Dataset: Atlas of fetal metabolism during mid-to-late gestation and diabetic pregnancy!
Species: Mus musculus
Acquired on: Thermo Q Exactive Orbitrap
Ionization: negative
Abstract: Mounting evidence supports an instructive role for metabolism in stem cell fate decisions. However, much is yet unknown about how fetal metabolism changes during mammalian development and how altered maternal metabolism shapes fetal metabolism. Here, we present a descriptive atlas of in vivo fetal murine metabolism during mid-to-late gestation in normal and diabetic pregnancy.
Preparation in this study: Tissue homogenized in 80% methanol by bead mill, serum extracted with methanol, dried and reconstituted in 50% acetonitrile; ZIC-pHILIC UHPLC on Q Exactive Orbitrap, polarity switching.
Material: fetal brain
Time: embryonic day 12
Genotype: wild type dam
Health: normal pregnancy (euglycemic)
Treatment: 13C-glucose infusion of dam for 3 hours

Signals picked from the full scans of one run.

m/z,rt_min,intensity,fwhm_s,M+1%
336.8876,17.93,6.7e4,20,-
303.9016,17.93,6.5e4,17,-
291.8945,17.93,6.3e4,24,-
332.9001,17.93,6.1e4,44,-
344.8759,17.93,5.7e4,17,-
364.8717,17.93,5.1e4,17,-
311.8901,17.93,4.7e4,17,-
250.9198,17.93,4.2e4,20,-
338.8839,17.93,4.0e4,10,-
306.9209,17.93,3.6e4,44,-
283.9058,17.93,3.1e4,17,-
418.8654,17.93,3.0e4,17,-
370.8716,17.93,3.0e4,20,-
388.8641,17.93,2.9e4,24,-
318.8874,17.93,2.7e4,13,-
184.9519,17.93,2.4e4,176,-
363.8816,17.93,2.3e4,13,-
540.8189,17.93,2.1e4,17,-
330.8795,17.93,1.9e4,27,-
138.9815,17.93,1.8e4,183,-
454.8374,17.93,1.6e4,48,-
434.8552,17.93,1.5e4,13,-
109.0393,17.93,1.3e4,79,-
366.8843,17.99,6.1e4,30,-
409.8660,17.99,5.7e4,17,-
356.8841,17.99,5.6e4,20,-
438.8638,17.99,5.6e4,20,-
515.8295,17.99,4.8e4,24,-
389.8694,17.99,4.7e4,17,-
417.8566,17.99,4.7e4,27,-
397.8582,17.99,4.6e4,20,-
450.8407,17.99,4.3e4,20,-
442.8510,17.99,4.0e4,17,-
384.8751,17.99,3.7e4,13,-
478.8563,17.99,3.4e4,34,-
101.9794,17.99,3.2e4,30,-
320.9024,17.99,2.8e4,20,-
184.9863,17.99,2.8e4,20,-
576.8008,17.99,2.5e4,24,-
313.9015,17.99,2.1e4,20,-
331.8928,17.99,1.6e4,17,-
566.8039,17.99,1.6e4,13,-
100.9718,18.05,1.0e5,27,-
505.8329,18.05,6.2e4,24,-
373.8842,18.05,5.6e4,23,-
399.8691,18.05,5.3e4,20,-
462.8481,18.05,4.9e4,20,-
452.8510,18.05,4.8e4,20,-
495.8339,18.05,4.6e4,30,-
419.8653,18.05,4.4e4,27,-
538.8190,18.05,4.3e4,24,-
548.8154,18.05,3.9e4,17,-
333.8977,18.05,3.9e4,24,-
568.8118,18.05,3.6e4,14,-
503.8223,18.05,3.5e4,17,-
556.8037,18.05,3.2e4,24,-
558.8148,18.05,3.2e4,27,-
386.8798,18.05,3.1e4,27,-
611.7967,18.05,2.9e4,24,-
346.8876,18.05,2.5e4,14,-
439.8614,18.05,2.4e4,17,-
655.2861,18.05,2.3e4,20,-
735.7471,18.05,2.0e4,13,-
578.8118,18.05,1.9e4,20,-
406.8689,18.05,1.8e4,17,-
94.9822,18.05,1.8e4,38,-
821.7163,18.05,1.6e4,24,-
588.7906,18.05,1.3e4,24,-
654.7854,18.10,1.6e5,27,-
100.9566,18.10,1.6e5,37,-
100.9947,18.10,1.4e5,17,-
401.3686,18.10,7.9e4,31,-
184.8930,18.10,3.7e4,72,-
813.7310,18.10,3.4e4,24,-
485.8371,18.10,3.2e4,17,-
774.7466,18.10,2.8e4,14,-
644.7826,18.10,2.6e4,17,-
441.8624,18.10,2.5e4,27,-
94.9545,18.10,2.5e4,103,-
295.4044,18.10,2.4e4,31,-
716.7858,18.10,2.2e4,17,-
788.7338,18.10,2.1e4,17,-
107.0488,18.10,2.0e4,542,-
664.7794,18.10,1.9e4,24,-
919.6938,18.10,1.8e4,14,-
101.0116,18.16,1.7e5,48,-
453.8488,18.16,7.5e4,31,-
601.8028,18.16,7.5e4,31,-
732.0908,18.16,6.7e4,17,-
838.0541,18.16,6.6e4,20,-
897.7026,18.16,6.6e4,20,-
82.9731,18.16,5.8e4,13,-
652.7875,18.16,5.3e4,27,-
613.2965,18.16,4.3e4,24,-
580.3105,18.16,3.4e4,17,106
591.8016,18.16,3.3e4,20,-
780.7574,18.16,2.8e4,17,-
91.6373,18.16,2.2e4,17,-
682.7674,18.16,1.6e4,20,-
559.8126,18.21,2.4e5,27,-
685.7716,18.21,2.0e5,27,-
738.7543,18.21,1.8e5,20,16
771.7406,18.21,1.7e5,20,-
632.7895,18.21,1.6e5,27,-
791.7370,18.21,1.1e5,24,25
100.9869,18.21,1.0e5,37,-
100.9806,18.21,1.0e5,24,-
877.7049,18.21,9.2e4,20,-
683.4372,18.21,8.8e4,17,-
789.4014,18.21,8.7e4,20,-
754.0808,18.21,8.7e4,20,-
908.7047,18.21,8.7e4,27,-
526.8261,18.21,8.7e4,24,-
844.7208,18.21,8.2e4,27,-
122.9609,18.21,8.1e4,17,-
348.3865,18.21,7.9e4,31,-
860.0436,18.21,7.3e4,17,-
696.7722,18.21,7.1e4,24,-
178.9742,18.21,6.6e4,44,-
983.6690,18.21,6.5e4,20,-
866.7135,18.21,6.3e4,17,-
666.2787,18.21,6.0e4,24,56
749.7592,18.21,5.5e4,27,-
767.4114,18.21,5.5e4,20,-
122.9698,18.21,5.2e4,34,-
100.9886,18.21,5.1e4,34,-
143.0311,18.21,5.0e4,37,-
188.9457,18.21,4.8e4,17,-
719.2604,18.21,4.3e4,24,79
140.9942,18.21,4.2e4,27,-
590.8132,18.21,4.0e4,27,-
686.2741,18.21,4.0e4,24,-
166.9483,18.21,3.9e4,17,-
855.7224,18.21,3.8e4,20,-
106.0395,18.21,3.5e4,27,-
873.3770,18.21,3.3e4,20,-
292.9084,18.21,3.0e4,48,-
184.9755,18.21,2.9e4,27,-
739.2567,18.21,2.8e4,20,103
782.0734,18.21,2.7e4,14,-
166.9623,18.21,2.6e4,14,-
89.0413,18.21,2.1e4,199,-
873.7089,18.21,2.0e4,14,-
810.7258,18.21,2.0e4,20,-
157.0605,18.21,1.6e4,513,-
100.0002,18.27,2.3e5,31,-
200.9562,18.27,2.3e5,31,-
546.8230,18.27,1.9e5,34,-
268.9238,18.27,1.8e5,20,-
122.9815,18.27,1.8e5,20,-
378.8848,18.27,1.7e5,24,-
237.9314,18.27,1.7e5,24,-
484.8490,18.27,1.6e5,34,-
246.9417,18.27,1.3e5,24,-
187.9542,18.27,1.2e5,24,-
122.9708,18.27,1.1e5,27,-
147.9614,18.27,9.5e4,31,-
314.8991,18.27,9.2e4,31,-
802.7375,18.27,8.7e4,24,-
760.7488,18.27,8.2e4,24,-
253.9264,18.27,8.1e4,24,-
343.8954,18.27,6.8e4,27,-
188.9473,18.27,6.6e4,17,-
707.7671,18.27,6.2e4,27,-
746.7466,18.27,5.5e4,31,-
895.3656,18.27,5.1e4,14,-
950.6865,18.27,5.0e4,20,-
99.0412,18.27,4.7e4,27,-
164.9767,18.27,4.6e4,24,-
643.7947,18.27,4.6e4,24,-
122.9492,18.27,4.5e4,24,-
293.9190,18.27,4.3e4,27,-
183.0238,18.27,4.3e4,31,-
560.3144,18.27,4.1e4,24,-
163.9929,18.27,4.0e4,17,-
250.9391,18.27,3.9e4,24,-
131.9664,18.27,3.8e4,17,-
122.9753,18.27,3.8e4,14,-
122.9569,18.27,3.5e4,20,-
190.9538,18.27,3.3e4,20,-
206.9821,18.27,3.2e4,17,-
140.9714,18.27,3.1e4,27,-
359.8907,18.27,3.1e4,34,-
99.0048,18.27,3.0e4,34,-
767.7442,18.27,2.9e4,17,-
207.0277,18.27,2.9e4,17,-
758.7495,18.27,2.8e4,27,-
724.7697,18.27,2.5e4,17,-
825.2246,18.27,2.3e4,20,-
270.9781,18.27,2.2e4,17,-
527.3283,18.27,1.9e4,20,-
399.8828,18.27,1.8e4,27,-
100.9578,18.33,2.3e5,27,-
134.9841,18.33,1.8e5,41,-
277.9239,18.33,1.8e5,24,-
266.9285,18.33,1.4e5,44,-
100.9807,18.33,1.3e5,31,-
356.9029,18.33,9.7e4,24,-
182.9549,18.33,8.6e4,206,-
124.0001,18.33,7.4e4,31,-
